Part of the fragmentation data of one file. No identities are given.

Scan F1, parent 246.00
41.0000/100, 57.0000/36, 84.0000/4, 167.0000/13, 196.0000/3
